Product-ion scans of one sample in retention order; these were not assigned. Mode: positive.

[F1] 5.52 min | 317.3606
Strong, >20% | 105.0334, 149.0590, 150.0621
Weak, <20% | 100.0456, 106.0376, 134.9858, 141.0914, 158.0015, 159.9669, 173.1005, 196.0567, 217.1892, 222.0950, 223.0641, 224.0578, 225.0451, 225.0651, 227.0377, 279.2366, 296.2968, 299.0619, 303.0528

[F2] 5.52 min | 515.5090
Strong, >20% | 258.2418, 259.2444
Weak, <20% | 109.0988, 231.1392, 241.2310, 242.2229, 245.1403, 246.1062, 258.2796, 259.2853, 260.2903, 262.2280, 278.1877, 435.1822, 479.3005, 495.3296

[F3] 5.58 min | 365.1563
Strong, >20% | 133.0984, 151.0915, 158.1066, 184.0668, 207.1383, 209.1160, 209.1433, 210.1220, 323.1241, 328.1569, 328.2037, 341.1305, 343.1387, 345.1324, 346.2455, 348.2643, 349.2147, 349.2667, 355.2107, 359.1444, 363.2103, 363.2974

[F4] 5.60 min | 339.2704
Strong, >20% | 337.1054
Weak, <20% | 105.0333, 153.0848, 159.9821, 197.0352, 207.1069, 227.1816, 237.1782, 249.0249, 270.1753, 295.1585, 305.1054, 323.1806, 337.2393

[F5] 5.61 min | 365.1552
Strong, >20% | 178.0982, 199.1674, 207.1784, 225.0798, 272.0870, 314.0990, 341.1283, 344.1875, 363.1599
Weak, <20% | 209.1160, 305.1152, 323.1231

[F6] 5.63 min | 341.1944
Strong, >20% | 163.0746, 173.0952, 191.1065, 325.1410
Weak, <20% | 105.0330, 107.0494, 117.0712, 133.0649, 135.0795, 147.0826, 192.1083, 323.1663, 326.1523

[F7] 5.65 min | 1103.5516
Strong, >20% | 99.0419, 101.0564, 155.0723, 156.0694, 183.0997, 217.1044, 221.1096, 231.1393, 322.1306, 363.1593, 368.0688, 420.3021, 434.2083, 477.1153, 524.0989, 575.1512, 715.0736, 976.4177, 1081.5051, 1082.5062, 1099.5520, 1100.5266, 1101.5278
Weak, <20% | 253.1519, 268.1269, 326.1682, 502.1764, 618.6118

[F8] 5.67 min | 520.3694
Strong, >20% | 104.1070, 117.0897, 125.0011, 163.0770, 184.0737
Weak, <20% | 95.0855, 105.0320, 105.1074, 157.1356, 166.0640, 184.1046, 185.0733, 187.0921, 249.1881, 251.1240, 282.1479, 296.6872, 311.0165, 336.2010, 339.2225, 365.1301, 424.1938, 437.3043, 464.7760, 485.3101, 489.2952, 490.9766, 510.2414

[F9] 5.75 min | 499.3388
Strong, >20% | 177.0941, 183.1429, 184.0718, 185.0771, 207.1396, 227.2057, 230.1882, 237.0802, 262.8596, 266.1144, 287.0953, 305.1749, 407.0555, 424.1792, 479.3220, 496.3351, 497.2526, 497.2954, 497.3486

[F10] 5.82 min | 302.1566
Strong, >20% | 105.0332, 163.0756
Weak, <20% | 164.0801, 220.1262

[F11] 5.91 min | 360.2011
Strong, >20% | 105.0332, 163.0758
Weak, <20% | 106.0358, 164.0788

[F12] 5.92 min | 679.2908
Strong, >20% | 337.1040, 338.1080, 365.1369
Weak, <20% | 95.0875, 117.0704, 183.0998, 204.8898, 245.0938, 275.0599, 306.1621, 324.1536, 335.1925, 339.1018, 340.1094, 354.2037, 366.1414, 371.2110, 404.9484, 406.1976, 437.3295, 448.2441, 471.3184, 504.7685, 507.2730, 611.4283, 625.4051, 665.3670, 677.3434

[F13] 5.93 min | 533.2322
Strong, >20% | 105.0325, 362.1263, 503.1356, 504.1464, 531.3597
Weak, <20% | 106.0389, 145.1035, 163.0786, 181.0608, 191.1082, 197.0141, 227.0407, 267.1413, 269.1154, 323.0514, 363.1267, 364.1320, 370.0879, 381.1122, 399.1115, 418.0714, 430.6980, 448.3575, 521.1292, 522.1389

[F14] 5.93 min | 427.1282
Strong, >20% | 322.3104, 323.3150
Weak, <20% | 93.0761, 95.0874, 97.1026, 105.0687, 121.1035, 133.0847, 160.1359, 182.1114, 227.0527, 291.1959, 296.0813, 312.2343, 323.0768, 324.3106, 365.1376, 366.1350, 409.3489, 411.3626, 425.2238, 425.3722, 425.4411

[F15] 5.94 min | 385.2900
Strong, >20% | 138.0889, 196.0942
Weak, <20% | 97.0673, 105.0322, 117.0036, 187.0838, 197.0948, 282.1344, 313.9262, 342.2059, 365.2363, 383.1196

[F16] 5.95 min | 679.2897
Strong, >20% | 337.1042, 338.1073, 365.1361
Weak, <20% | 105.0340, 111.0407, 119.0968, 141.1127, 173.1450, 245.1091, 247.0927, 305.2198, 306.2209, 332.6813, 366.1394, 367.1367, 414.2061, 484.2461, 515.3375, 659.4205, 661.0552, 664.3770, 676.7572

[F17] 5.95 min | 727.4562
Strong, >20% | 385.2660
Weak, <20% | 105.0747, 121.1034, 138.0875, 182.1161, 196.0934, 197.0985, 227.0676, 271.1694, 365.1296, 380.8952, 381.1068, 382.1067, 383.1640, 386.2689, 387.2070, 391.1763, 430.2978, 519.3191, 530.3481, 541.3519, 559.2936, 724.4501

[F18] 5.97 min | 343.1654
Strong, >20% | 105.0330, 163.0745
Weak, <20% | 99.0399, 106.0360, 120.0643, 164.0737, 240.2357, 304.0677, 327.1671, 341.3484, 341.3681

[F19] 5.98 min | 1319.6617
Strong, >20% | 155.0707, 201.1222, 214.0771, 232.1681, 249.0123, 338.1138, 356.0918, 453.2705, 465.2604, 513.5339, 559.2186, 598.9415, 606.2805, 1020.5084, 1225.4734, 1234.5658, 1314.6251, 1315.6335, 1316.6401

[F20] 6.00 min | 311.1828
Strong, >20% | 135.0440, 161.0957
Weak, <20% | 92.0222, 97.0603, 103.0548, 105.0730, 117.0692, 118.0787, 136.0481, 143.0869, 143.1060, 148.1175, 151.1135, 160.1304, 162.0980, 165.0897, 177.0517, 177.1629, 179.1052, 187.0921, 245.1933, 257.9829, 263.2022, 264.2151, 279.2371, 291.1908, 295.2235, 309.1270

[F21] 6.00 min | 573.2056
Strong, >20% | 149.0589, 193.1558, 208.1382, 233.0814, 260.1685, 261.1092, 267.0114, 301.2593, 310.2036, 313.2012, 319.0692, 337.1027, 362.2107, 371.2185, 399.2319, 448.2018, 527.9899, 537.3317, 540.3443, 553.3722, 557.3162

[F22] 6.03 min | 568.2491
Strong, >20% | 149.0595, 193.0841, 341.1013
Weak, <20% | 99.0449, 105.0342, 149.0991, 150.0659, 173.1189, 185.0743, 194.0898, 207.1384, 253.1392, 253.2183, 276.9094, 278.8183, 293.2182, 301.1731, 342.1066, 353.1978, 355.1601, 385.1268, 386.1115, 409.2002, 430.2115, 459.2165, 511.2209, 551.1941, 553.3372

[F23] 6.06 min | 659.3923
Strong, >20% | 365.1363, 366.1372
Weak, <20% | 105.0336, 135.0807, 135.1153, 146.1088, 211.1493, 273.2132, 295.2376, 311.1639, 314.2683, 317.2166, 351.1681, 351.2128, 373.2324, 411.3023, 427.0955, 442.3538, 469.7356, 500.2314, 634.9875, 655.5162

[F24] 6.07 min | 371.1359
Strong, >20% | 105.0333, 163.0744
Weak, <20% | 101.0584, 106.0348, 164.0794, 165.0714, 170.0173, 191.0022, 191.1082, 206.9933, 209.0254, 211.9907, 227.0348, 234.9979, 243.0083, 253.0115, 268.2650, 293.0351, 294.0528, 297.0537, 311.0866, 317.0020, 317.1082, 327.1815, 338.1394, 354.2596, 357.0403, 369.1161

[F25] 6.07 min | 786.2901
Strong, >20% | 444.0977, 445.0985, 462.1075, 463.1120
Weak, <20% | 101.9489, 105.0341, 160.9844, 163.0754, 167.0621, 184.0722, 197.0098, 201.0207, 223.1808, 235.1707, 276.1522, 276.2018, 283.0403, 308.1236, 313.1167, 322.0626, 323.0768, 331.2144, 340.0735, 368.6984, 402.1006, 464.1144, 483.3280, 735.4349

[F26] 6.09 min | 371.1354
Strong, >20% | 105.0341, 163.0750
Weak, <20% | 91.0540, 106.0377, 107.0465, 124.0862, 135.0482, 138.9787, 145.0939, 164.0784, 166.8719, 179.0086, 191.0132, 196.9765, 206.9937, 210.9930, 213.0195, 215.1314, 238.9941, 257.0129, 293.0293, 295.0457, 295.0695, 310.0974, 313.0639, 337.2443, 368.1443, 369.1243

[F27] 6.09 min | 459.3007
Strong, >20% | 135.0803, 191.1058, 309.2057, 323.1632
Weak, <20% | 95.0535, 105.0339, 107.0487, 119.0686, 120.0664, 163.0764, 164.0741, 173.0965, 175.1363, 192.1128, 237.1107, 253.1421, 254.1460, 301.1074, 310.0478, 310.2029, 314.0038, 316.0066, 317.2144, 324.1734, 325.1743, 328.0641, 338.0489, 414.0724

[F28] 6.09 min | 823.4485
Strong, >20% | 365.1342, 366.1388, 481.2545, 482.2571
Weak, <20% | 128.0641, 171.0949, 205.0946, 260.9579, 286.1393, 301.1350, 315.9904, 364.9059, 367.1386, 387.1719, 457.7306, 479.1105, 483.2557, 592.2166, 702.8820, 740.0898, 759.1411, 794.3575

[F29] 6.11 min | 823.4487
Strong, >20% | 365.1372, 366.1411, 481.2563, 482.2559
Weak, <20% | 335.1992, 367.1467, 388.2682, 415.2388, 483.2601, 728.9042

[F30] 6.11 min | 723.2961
Strong, >20% | 381.1095, 382.1135
Weak, <20% | 135.0760, 177.1708, 227.1277, 362.1312, 365.1351, 366.1332, 379.1469, 383.1061, 399.7042, 429.2923, 437.0590, 452.6576, 604.1933

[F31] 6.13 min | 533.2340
Strong, >20% | 105.0341, 163.0768, 362.1276, 503.1377
Weak, <20% | 197.0111, 249.0939, 295.0862, 301.1082, 363.1332, 364.1266, 370.0873, 381.0989, 399.1120, 400.1176, 504.1390, 521.1515

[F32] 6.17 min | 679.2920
Strong, >20% | 337.1039, 365.1351, 366.1404
Weak, <20% | 91.0521, 105.0727, 151.1183, 159.0780, 163.0767, 184.0775, 209.0512, 212.1152, 221.0179, 225.0052, 235.1006, 252.9841, 289.1774, 323.2519, 337.2017, 338.1081, 339.1109, 355.2106, 355.2571, 365.2401, 367.1379, 368.1488, 423.2254, 594.0614, 662.2009

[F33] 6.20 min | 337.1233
Strong, >20% | 124.9937, 149.0433, 163.0749, 220.0172, 245.2245, 285.1381, 320.2316, 335.1176, 335.1593, 335.2138, 335.2976

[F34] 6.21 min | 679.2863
Strong, >20% | 337.1031, 365.1355, 366.1395
Weak, <20% | 124.1173, 125.0982, 145.0677, 215.1665, 242.1520, 265.1662, 311.2025, 317.2111, 335.1339, 338.1101, 340.1130, 365.2462, 367.1374, 401.2680, 488.3503, 580.5615, 591.2691, 641.4338, 645.4257, 645.4813, 657.2633

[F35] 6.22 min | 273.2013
Strong, >20% | 127.0492, 129.0756, 141.0702, 142.0732, 157.1007, 167.0878, 176.9697, 182.1116, 185.1013, 186.0221, 197.1331, 211.1550, 224.1115, 225.1259, 239.1725, 255.1725
Weak, <20% | 241.1536

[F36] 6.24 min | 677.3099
Strong, >20% | 365.1356, 366.1364
Weak, <20% | 175.1074, 184.0802, 193.1170, 225.1484, 225.9994, 254.1555, 258.1648, 264.0567, 265.1595, 291.2129, 335.1246, 337.1017, 338.1156, 365.2135, 367.1418, 395.2014, 399.1810, 553.2449

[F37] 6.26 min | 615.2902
Strong, >20% | 337.1045
Weak, <20% | 93.0704, 112.0866, 127.0089, 138.0849, 155.0814, 177.0862, 228.1086, 263.0370, 263.2337, 301.1413, 316.2593, 321.2425, 335.1256, 336.1307, 338.1084, 338.2387, 339.1095, 349.1926, 365.1335, 418.2098, 438.3560, 445.3360, 456.2689, 477.1980, 578.3792, 580.4227, 612.4807

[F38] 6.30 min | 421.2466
Strong, >20% | 141.1141, 341.2657, 342.2675
Weak, <20% | 123.0431, 130.0086, 140.9829, 173.1320, 229.1426, 319.2827, 329.2057, 335.1010, 343.2745, 368.0192, 416.1184

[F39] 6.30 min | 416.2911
Strong, >20% | 151.0955, 319.2842
Weak, <20% | 112.0888, 133.0852, 141.1156, 263.1318, 320.2872, 321.2911, 331.1348, 336.3138

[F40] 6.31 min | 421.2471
Strong, >20% | 341.2653, 342.2677
Weak, <20% | 112.0844, 141.1117, 142.1053, 149.0198, 227.2055, 233.1354, 398.1077, 405.3111

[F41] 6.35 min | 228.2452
Strong, >20% | 98.9608, 114.9696, 127.1120, 128.9476, 135.1153, 143.9539, 145.9526, 151.1061, 163.9413, 181.9530, 186.1089, 186.9582, 195.1170, 204.9625, 211.0683

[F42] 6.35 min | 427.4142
Strong, >20% | 324.3272, 325.3270
Weak, <20% | 131.9814, 153.0823, 157.1032, 197.1244, 213.1095, 245.0439, 261.2214, 264.2345, 326.3334, 409.3650, 425.3452

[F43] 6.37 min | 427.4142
Strong, >20% | 324.3261, 325.3303
Weak, <20% | 326.3293

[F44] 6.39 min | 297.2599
Strong, >20% | 169.1590, 183.1380, 251.2363, 257.2440
Weak, <20% | 95.0836, 109.0968, 120.0861, 121.1021, 123.0784, 123.1117, 137.0566, 137.1311, 139.1161, 141.1268, 141.1600, 142.1325, 151.1526, 154.1272, 163.1466, 167.1444, 184.1400, 187.1438, 205.1773, 221.2338, 234.2314, 252.2407, 276.2548, 279.2310

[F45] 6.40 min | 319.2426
Strong, >20% | 135.1153, 135.9555, 137.0984, 151.0665, 155.1779, 157.1231, 161.1333, 165.1596, 181.1598, 192.1797, 199.1642, 200.1703, 202.0933, 212.9035, 227.2025, 247.0764, 247.2410, 265.2572, 266.2501, 274.1669, 275.1553, 283.2577, 285.2348, 299.0572, 307.6770

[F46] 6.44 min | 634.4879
Strong, >20% | 133.0881, 175.0942, 177.1117, 291.2323, 337.1078, 339.1564, 617.4211, 618.4355, 619.4236
Weak, <20% | 91.0579, 131.0672, 135.0784, 137.1310, 145.1036, 163.1155, 163.1510, 168.1071, 199.0889, 203.2056, 211.1348, 221.1428, 230.1520, 243.1554, 281.0370, 331.2254, 335.2603, 429.2512, 491.3043

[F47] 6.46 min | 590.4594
Strong, >20% | 103.0771, 119.0861, 133.0893, 141.0893, 145.1037, 149.0579, 154.0902, 165.0931, 177.8782, 209.0773, 212.1299, 247.2032, 253.1457, 265.1663, 281.1439, 291.2298, 315.1185, 353.2242, 359.2204, 360.2197, 405.9854, 447.2563, 466.7502, 539.2408, 571.2581, 573.4012, 574.4023, 588.3649

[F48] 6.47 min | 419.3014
Strong, >20% | 105.0319, 106.0329, 133.0848, 138.9203, 141.1176, 163.0748, 193.0979, 217.1426, 223.1989, 290.0067, 301.0939, 305.9396, 368.8782, 403.3074, 417.2031

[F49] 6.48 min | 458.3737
Strong, >20% | 133.0846, 315.1799, 441.3206
Weak, <20% | 95.0895, 121.0671, 122.0704, 127.0785, 147.0839, 148.0886, 165.0902, 177.1147, 201.1140, 209.1173, 219.1807, 227.1232, 248.2102, 271.1531, 279.1906, 287.2439, 291.2344, 316.1818, 317.1864, 335.2586, 369.1667, 442.3259, 443.3282

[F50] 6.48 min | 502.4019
Strong, >20% | 291.2299, 359.2058, 407.3369, 424.3657, 485.3461, 486.3517
Weak, <20% | 107.0837, 121.0633, 124.9872, 127.1525, 132.1164, 133.0826, 141.1673, 149.0604, 163.1106, 191.0975, 211.1293, 247.2039, 277.1083, 283.1577, 335.2581, 360.2087, 366.2103, 370.2696, 408.3399, 425.3465, 458.1355, 487.3544

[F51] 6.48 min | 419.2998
Strong, >20% | 105.0336, 163.0748, 164.0769, 228.1989
Weak, <20% | 99.0519, 106.0370, 169.1968, 272.1530, 339.1576, 340.6709, 381.8006, 394.2186, 417.1944, 417.2460, 417.3075

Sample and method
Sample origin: Homo sapiens
Mass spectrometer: maXis
Study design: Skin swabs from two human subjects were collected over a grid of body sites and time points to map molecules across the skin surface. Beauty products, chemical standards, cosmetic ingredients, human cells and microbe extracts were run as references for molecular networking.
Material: skin swab
Project: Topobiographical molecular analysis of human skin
